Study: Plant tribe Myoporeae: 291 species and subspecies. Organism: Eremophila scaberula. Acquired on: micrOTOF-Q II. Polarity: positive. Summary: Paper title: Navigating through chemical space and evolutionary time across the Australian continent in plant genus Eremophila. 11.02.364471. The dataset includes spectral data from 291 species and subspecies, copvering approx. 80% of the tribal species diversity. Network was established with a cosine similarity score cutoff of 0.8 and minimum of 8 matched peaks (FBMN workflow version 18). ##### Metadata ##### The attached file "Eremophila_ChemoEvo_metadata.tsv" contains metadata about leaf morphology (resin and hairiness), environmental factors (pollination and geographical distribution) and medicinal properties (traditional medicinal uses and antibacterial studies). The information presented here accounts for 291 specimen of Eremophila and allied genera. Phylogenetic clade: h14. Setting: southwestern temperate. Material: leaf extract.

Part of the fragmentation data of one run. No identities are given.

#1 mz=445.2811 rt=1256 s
Peak m/z: 67.053 69.070 81.068 95.083 109.099 110.102 127.111 145.118 175.074 177.090 191.067 193.085 194.087 205.085 217.083 218.090 219.120 227.103 231.097 232.102 233.111 245.110 255.170 283.167 301.178 302.179 303.193 319.186
I(rel): 11 6 8 9 65 8 15 8 7 9 13 100 12 8 32 8 7 11 23 7 7 11 6 9 73 18 14 10

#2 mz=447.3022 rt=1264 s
Peak m/z: 69.070 83.083 103.075 109.100 111.112 127.112 145.127 147.083 173.139 175.075 193.087 194.086 205.082 206.125 217.086 218.081 219.091 231.102 232.106 245.114 301.177 302.182 303.196 304.198 305.204 319.187 404.353 445.291
I(rel): 6 5 6 21 5 19 12 6 5 5 47 7 5 5 12 5 5 7 5 5 15 8 100 14 10 5 5 16

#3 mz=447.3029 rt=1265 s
Peak m/z: 109.101 145.121 163.122 193.085 194.089 217.082 232.101 301.179 302.179 303.193 304.196 445.290
I(rel): 9 14 4 36 5 6 5 12 6 100 18 5

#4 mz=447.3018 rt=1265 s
Peak m/z: 109.099 127.112 145.121 175.070 193.084 194.087 218.091 301.179 303.194 304.196 445.295
I(rel): 6 7 10 4 35 5 4 7 100 22 7

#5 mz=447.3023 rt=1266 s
Peak m/z: 109.100 127.112 145.123 193.085 194.089 301.182 303.195 304.200 305.200 445.291
I(rel): 11 8 10 36 6 7 100 19 4 5

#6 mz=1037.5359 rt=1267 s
Peak m/z: 593.272 594.271 595.282 595.369
I(rel): 100 36 15 5

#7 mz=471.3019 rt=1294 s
Peak m/z: 67.054 69.068 81.032 81.067 95.047 109.097 123.118 133.097 145.101 149.090 151.111 152.109 169.121 173.051 183.132 191.073 193.084 194.084 217.090 231.099 283.184 301.181 302.174 303.192 304.189 304.224 319.209 471.307
I(rel): 15 13 12 9 8 12 8 6 7 9 100 15 6 6 6 10 33 7 7 15 10 32 15 45 10 10 8 34

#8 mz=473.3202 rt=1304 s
Peak m/z: 69.069 72.009 91.056 93.069 95.084 97.061 107.090 109.100 133.102 135.118 151.107 151.154 153.125 163.036 171.138 172.136 193.087 194.090 205.117 217.082 218.089 231.094 301.178 302.171 303.193 304.203 457.283 471.312
I(rel): 6 6 5 5 7 6 5 14 8 9 8 6 13 5 9 12 48 8 6 5 5 6 17 10 100 15 6 15

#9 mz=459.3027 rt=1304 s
Peak m/z: 67.055 81.071 83.086 95.084 109.102 110.102 123.116 141.133 145.063 159.139 175.081 193.087 194.089 195.009 205.122 217.088 217.126 219.096 227.102 227.178 231.107 301.180 302.184 303.197 304.196 319.187 443.240 459.308
I(rel): 11 12 8 8 36 7 20 6 7 11 8 70 8 6 7 9 9 8 7 6 20 100 10 98 13 9 7 65

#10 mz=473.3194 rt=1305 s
Peak m/z: 67.058 85.072 93.065 109.098 111.113 135.116 153.124 179.065 193.085 195.087 205.102 217.086 218.096 231.208 246.040 247.136 259.214 274.188 285.188 301.180 302.176 303.196 304.194 305.205 321.204 471.311 473.319
I(rel): 6 5 9 11 6 12 15 6 59 5 4 11 4 5 6 7 4 5 6 22 5 100 35 5 7 14 6

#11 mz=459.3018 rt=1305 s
Peak m/z: 67.053 81.072 109.100 123.118 141.126 159.131 185.084 191.066 193.084 193.164 194.089 201.092 203.103 205.081 217.085 218.092 231.096 245.115 246.124 285.184 301.176 301.271 302.184 303.194 304.190 317.165 319.195 443.320
I(rel): 24 7 42 14 11 22 7 7 77 6 10 7 9 14 24 13 23 12 6 7 72 7 18 100 14 7 11 6

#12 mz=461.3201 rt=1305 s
Peak m/z: 71.084 81.072 109.101 110.101 123.116 134.948 159.137 177.094 192.075 193.086 194.092 205.097 213.085 217.089 217.126 219.101 231.107 232.096 234.123 257.194 285.178 301.180 301.263 302.191 303.193 304.201 459.307 461.326
I(rel): 5 6 20 4 9 5 21 4 6 48 12 7 4 10 5 10 6 6 4 5 5 15 6 7 100 30 21 5

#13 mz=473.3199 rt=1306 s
Peak m/z: 83.053 97.065 109.103 110.111 135.115 153.128 154.131 171.134 193.086 194.085 215.114 217.076 219.086 232.099 285.200 286.188 301.176 302.184 303.195 304.195 305.193 471.300 473.314
I(rel): 5 5 12 5 14 19 6 6 40 4 5 4 4 4 4 5 14 8 100 19 5 11 5

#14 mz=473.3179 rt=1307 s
Peak m/z: 69.073 81.071 97.067 105.094 107.084 109.099 135.115 137.178 153.123 171.148 177.103 179.066 191.082 193.087 201.137 206.085 217.085 218.105 255.179 301.177 302.200 303.195 304.202 471.307 473.318
I(rel): 8 5 6 6 6 16 15 6 22 9 6 11 8 35 6 8 8 5 6 15 7 100 24 18 9

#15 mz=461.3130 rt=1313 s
Peak m/z: 81.072 109.101 110.119 123.114 141.123 159.135 175.072 177.155 193.085 194.087 201.086 203.166 218.095 231.096 245.110 265.140 301.173 301.773 302.179 303.195 303.311 304.199 347.185 459.299 459.378 461.311
I(rel): 10 21 5 5 14 14 6 5 43 12 6 5 10 7 6 6 20 6 9 100 6 28 6 19 9 6

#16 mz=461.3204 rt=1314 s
Peak m/z: 71.084 83.088 90.065 109.103 123.124 159.137 175.113 179.073 193.084 194.089 199.102 203.069 213.091 217.087 218.122 219.098 301.177 302.186 303.194 304.199 327.194 443.240 445.260 459.308 461.314
I(rel): 8 4 5 10 4 19 5 6 38 5 5 5 7 5 6 7 18 8 100 20 6 7 4 12 4

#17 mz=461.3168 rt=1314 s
Peak m/z: 109.101 141.128 159.135 173.129 187.072 193.085 194.087 215.125 218.094 219.097 231.100 232.106 233.107 285.188 301.174 302.189 303.193 304.197 318.383 319.187 350.967 459.294
I(rel): 12 8 12 6 5 32 4 7 6 4 4 4 5 4 19 6 100 35 4 6 5 9

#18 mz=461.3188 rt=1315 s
Peak m/z: 71.083 83.086 109.101 141.128 159.135 193.085 194.086 205.081 217.117 219.112 231.100 283.161 285.179 289.180 301.174 302.191 303.195 304.198 459.309
I(rel): 7 6 19 8 15 38 8 5 4 4 6 9 5 5 17 10 100 28 18

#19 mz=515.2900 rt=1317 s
Peak m/z: 107.083 109.096 133.097 147.083 149.099 151.113 167.107 177.092 219.074 221.079 237.076 303.198 329.173 330.174 331.196 332.188 347.183 348.182 349.197 369.172 399.221 413.233 427.248 451.277 479.283 480.263 497.291 498.294
I(rel): 10 17 14 13 50 23 16 11 12 24 10 31 65 22 28 13 34 10 14 12 11 17 17 11 21 10 100 47

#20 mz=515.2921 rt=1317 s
Peak m/z: 107.090 109.100 121.099 133.101 147.080 149.096 167.108 177.092 193.082 219.071 221.084 237.083 303.195 329.176 331.188 347.182 348.188 369.168 413.226 427.240 428.251 461.275 469.295 479.275 480.276 495.279 497.287 498.288
I(rel): 11 12 10 10 17 69 11 18 15 12 22 15 51 65 24 47 14 10 13 25 11 12 13 32 14 10 100 26

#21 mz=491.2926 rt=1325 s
Peak m/z: 109.096 125.092 219.081 303.210 329.180 347.191 472.286 473.288 474.292 475.306
I(rel): 7 4 9 5 8 12 6 100 48 7

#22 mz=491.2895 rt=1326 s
Peak m/z: 219.065 329.174 473.288 474.290 475.302
I(rel): 5 10 100 32 9

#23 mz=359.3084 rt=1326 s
Peak m/z: 57.076 67.055 69.074 71.085 75.044 81.068 83.085 85.102 95.085 96.081 97.100 99.115 109.102 111.114 113.127 123.118 127.148 135.112 137.131 138.134 151.146 173.151 187.107 187.218 267.269 268.271 285.296 341.300
I(rel): 12 24 19 100 10 46 35 71 48 10 34 12 29 23 9 19 7 6 18 9 19 5 7 6 16 8 8 27

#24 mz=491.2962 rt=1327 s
Peak m/z: 69.076 109.099 127.113 145.102 203.174 219.176 237.072 303.218 329.166 331.184 347.180 349.232 472.262 473.291 474.296 475.302 476.362
I(rel): 6 8 4 6 6 6 5 6 14 5 8 5 5 100 37 6 5

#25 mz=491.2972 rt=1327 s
Peak m/z: 80.065 121.099 219.062 219.174 329.180 331.176 347.244 473.287 474.296 474.371 475.302
I(rel): 4 5 6 6 8 4 5 100 26 12 5

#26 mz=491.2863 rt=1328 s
Peak m/z: 175.094 201.158 329.174 349.204 473.285 473.439 473.527 474.283 491.292
I(rel): 4 5 11 4 100 5 5 47 5

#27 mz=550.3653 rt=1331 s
Peak m/z: 151.147 193.088 301.182 473.325 474.327 475.315
I(rel): 4 7 10 100 28 4

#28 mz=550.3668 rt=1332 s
Peak m/z: 109.099 193.091 231.104 301.179 319.191 473.323 474.327 475.325
I(rel): 4 6 5 16 5 100 28 9

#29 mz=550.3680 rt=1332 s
Peak m/z: 109.100 193.083 301.181 473.325 474.324 475.329
I(rel): 5 11 17 100 38 7

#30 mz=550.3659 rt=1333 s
Peak m/z: 193.083 301.178 473.323 474.326 475.332
I(rel): 11 14 100 35 5

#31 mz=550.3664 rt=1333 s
Peak m/z: 109.098 193.083 301.179 473.325 474.322
I(rel): 6 5 13 100 30

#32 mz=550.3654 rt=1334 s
Peak m/z: 109.098 193.083 301.181 473.323 474.327 475.331
I(rel): 4 6 13 100 34 6

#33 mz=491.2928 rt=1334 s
Peak m/z: 219.062 329.177 347.180 473.287 474.289 475.299
I(rel): 5 10 7 100 35 6

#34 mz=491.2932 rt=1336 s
Peak m/z: 329.172 347.184 473.288 474.291 475.295
I(rel): 11 6 100 32 5

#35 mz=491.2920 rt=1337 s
Peak m/z: 219.065 329.176 347.190 473.288 474.290 475.295
I(rel): 4 11 5 100 32 8

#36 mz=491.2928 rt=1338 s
Peak m/z: 329.172 347.183 473.288 474.292
I(rel): 12 6 100 32

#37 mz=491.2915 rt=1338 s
Peak m/z: 329.173 347.185 473.287 474.291 475.292
I(rel): 11 8 100 31 4

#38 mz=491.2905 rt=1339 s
Peak m/z: 329.174 347.187 473.287 474.294
I(rel): 11 5 100 29

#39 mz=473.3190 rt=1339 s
Peak m/z: 67.053 81.070 107.086 109.101 137.130 173.153 177.110 191.080 193.086 194.087 203.110 205.080 205.118 217.086 217.142 218.090 219.061 231.102 237.075 245.111 255.175 301.178 302.182 303.190 317.172 319.190 329.174 473.312
I(rel): 16 14 5 25 9 7 6 6 58 5 5 7 5 21 6 9 6 22 10 8 5 61 13 7 6 8 14 100

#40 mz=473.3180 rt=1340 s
Peak m/z: 67.054 69.069 81.071 95.087 109.100 137.131 173.160 175.096 185.098 191.060 193.086 199.107 203.102 205.082 217.086 217.137 219.071 227.109 231.098 232.104 245.119 283.170 301.179 302.185 303.189 319.192 329.176 473.324
I(rel): 8 11 10 10 46 12 13 6 7 9 45 8 6 10 18 6 10 9 22 12 9 9 73 25 11 14 13 100

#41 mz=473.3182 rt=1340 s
Peak m/z: 67.052 81.070 95.087 109.061 109.100 123.115 137.134 147.076 173.068 191.066 193.085 194.083 201.089 203.132 217.085 219.071 227.110 227.179 231.101 245.115 255.178 283.177 301.177 302.183 319.192 329.168 455.301 473.324
I(rel): 7 6 8 6 41 6 11 6 7 9 58 8 6 7 26 7 11 8 16 13 7 10 78 14 7 7 6 100

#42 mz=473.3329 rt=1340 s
Peak m/z: 67.054 83.084 109.101 110.106 137.129 171.106 173.149 179.063 191.072 193.085 201.094 205.092 205.114 213.094 217.088 218.090 219.092 227.114 231.101 245.115 273.143 283.169 301.178 301.265 302.184 319.190 320.187 329.168
I(rel): 15 12 53 20 13 8 13 7 10 100 8 9 11 9 19 9 12 8 30 15 8 19 98 9 30 21 7 15

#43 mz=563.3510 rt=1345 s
Peak m/z: 69.067 71.087 81.069 85.100 155.146 201.115 203.069 207.062 221.082 222.085 247.086 257.122 261.114 295.157 313.181 314.187 331.191 332.194 373.199 374.201 391.209 392.215 485.326 485.404 486.332 503.331 544.315 545.340
I(rel): 9 8 12 18 31 7 11 9 69 8 7 15 9 9 100 19 76 20 54 29 37 9 52 11 15 8 8 13

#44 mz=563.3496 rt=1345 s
Peak m/z: 71.086 81.068 85.100 95.084 155.142 203.076 205.076 207.063 219.062 221.079 222.087 233.077 243.100 257.121 275.128 285.181 287.196 313.180 314.180 331.189 332.188 373.198 374.202 391.207 392.209 485.331 486.325 545.338
I(rel): 8 15 7 9 49 13 6 19 8 95 13 7 6 14 12 7 10 100 17 86 19 66 23 31 7 39 16 11

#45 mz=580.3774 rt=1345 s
Peak m/z: 71.084 155.139 203.080 207.067 221.079 222.082 257.118 271.177 313.180 314.183 329.194 331.189 332.192 332.240 373.198 374.203 375.228 391.211 392.216 485.322 486.325 503.336 504.399 545.345 546.353 546.432 547.358 563.349
I(rel): 7 26 8 18 49 14 10 8 100 21 10 92 21 9 73 21 9 50 14 56 34 12 7 35 11 11 10 9

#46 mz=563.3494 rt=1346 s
Peak m/z: 71.087 95.086 155.142 173.152 203.071 207.065 221.081 222.085 243.147 247.093 257.116 271.162 275.126 287.196 295.167 313.177 314.185 331.188 332.192 373.199 374.208 375.207 391.209 392.208 485.327 486.334 503.339 545.342
I(rel): 7 11 60 7 12 17 81 11 7 16 13 8 8 8 6 100 26 85 19 75 17 7 51 11 51 12 7 10

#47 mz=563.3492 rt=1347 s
Peak m/z: 71.083 81.069 85.100 95.086 137.130 155.143 203.066 205.084 207.066 221.079 222.083 235.091 257.118 271.158 275.128 287.201 313.179 314.184 331.188 332.193 373.198 374.199 391.206 392.211 485.323 486.323 486.379 545.350
I(rel): 9 9 7 10 9 46 10 5 14 90 11 5 18 8 6 7 100 19 90 21 65 19 34 15 59 16 6 11

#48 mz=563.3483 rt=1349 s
Peak m/z: 71.084 81.070 85.100 95.087 155.143 203.070 207.064 219.066 221.080 222.082 247.094 257.119 257.152 271.170 275.121 287.199 295.166 313.178 314.180 331.190 332.190 373.199 374.203 391.207 485.321 486.330 503.332 545.336
I(rel): 10 10 6 10 41 13 16 6 83 11 7 11 7 7 7 7 6 100 20 75 12 62 17 31 43 16 9 12

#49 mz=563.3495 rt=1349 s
Peak m/z: 71.083 85.098 95.087 155.143 156.145 203.072 205.082 207.063 221.079 222.083 229.086 233.084 235.095 245.116 247.096 257.113 287.201 313.177 314.186 331.188 332.195 373.198 374.203 391.208 392.217 485.319 486.335 546.354
I(rel): 6 9 10 38 7 7 6 10 74 19 7 9 6 8 11 21 6 100 21 60 17 54 10 29 11 39 12 6

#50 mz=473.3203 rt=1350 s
Peak m/z: 67.052 81.068 95.084 109.100 137.133 155.141 156.143 173.160 177.090 185.096 193.085 194.092 203.106 205.092 217.083 218.091 219.103 227.105 231.100 273.178 283.172 301.179 302.182 303.191 304.200 319.192 320.187 473.324
I(rel): 12 16 10 37 6 14 8 17 6 8 78 15 8 7 29 6 7 9 25 7 12 95 18 29 8 20 9 100

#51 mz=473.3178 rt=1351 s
Peak m/z: 67.053 68.052 69.070 71.084 81.070 85.096 95.086 109.102 110.107 153.049 155.141 173.061 173.151 177.093 191.069 193.086 194.089 217.082 218.090 219.101 231.100 245.118 283.165 301.181 302.180 303.187 319.188 473.323
I(rel): 7 6 7 9 17 7 7 57 6 6 17 7 10 6 8 83 16 34 12 12 28 12 10 92 20 26 12 100
